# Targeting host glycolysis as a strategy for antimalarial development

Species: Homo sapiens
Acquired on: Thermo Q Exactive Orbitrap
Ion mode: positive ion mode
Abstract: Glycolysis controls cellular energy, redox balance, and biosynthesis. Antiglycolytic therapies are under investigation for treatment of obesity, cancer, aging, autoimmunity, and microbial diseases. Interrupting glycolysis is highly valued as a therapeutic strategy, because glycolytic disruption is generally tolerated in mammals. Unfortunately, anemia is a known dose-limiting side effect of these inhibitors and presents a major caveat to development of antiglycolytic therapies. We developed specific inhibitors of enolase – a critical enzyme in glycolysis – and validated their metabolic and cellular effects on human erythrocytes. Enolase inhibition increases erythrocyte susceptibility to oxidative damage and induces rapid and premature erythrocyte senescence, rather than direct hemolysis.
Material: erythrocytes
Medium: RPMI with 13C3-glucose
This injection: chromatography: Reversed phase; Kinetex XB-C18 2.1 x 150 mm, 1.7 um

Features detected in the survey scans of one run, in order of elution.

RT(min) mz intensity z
0.05 74.063 7.9e4 -
0.13 169.061 4.4e4 -
0.13 248.147 4.2e4 -
0.15 118.065 4.1e4 -
0.15 142.050 4.0e4 -
0.16 131.123 5.2e4 -
0.16 185.128 4.4e4 -
0.16 219.195 4.1e4 -
0.16 175.075 4.1e4 -
0.16 175.144 3.8e4 -
0.16 103.051 3.7e4 -
0.18 159.964 5.3e4 -
0.18 186.112 4.1e4 -
0.19 155.933 4.2e4 -
0.20 85.041 4.5e4 -
0.21 79.016 7.4e4 -
0.21 204.967 4.0e4 -
0.23 129.054 7.3e4 -
0.23 197.190 6.1e4 -
0.23 122.097 5.3e4 -
0.23 131.107 4.7e4 -
0.23 142.967 4.5e4 -
0.24 74.063 8.7e4 -
0.24 100.080 7.1e4 -
0.24 86.033 6.3e4 -
0.24 113.000 5.0e4 -
0.24 179.143 4.5e4 -
0.26 223.988 4.5e4 -
0.26 162.099 4.1e4 -
0.27 220.118 2.1e5 -
0.27 131.113 6.5e4 -
0.27 209.922 4.8e4 -
0.27 162.055 4.3e4 -
0.27 142.050 3.7e4 -
0.29 87.064 4.5e4 -
0.29 77.071 4.1e4 -
0.30 118.065 4.2e4 -
0.32 121.053 4.9e4 -
0.32 195.994 4.4e4 -
0.32 81.053 4.2e4 -
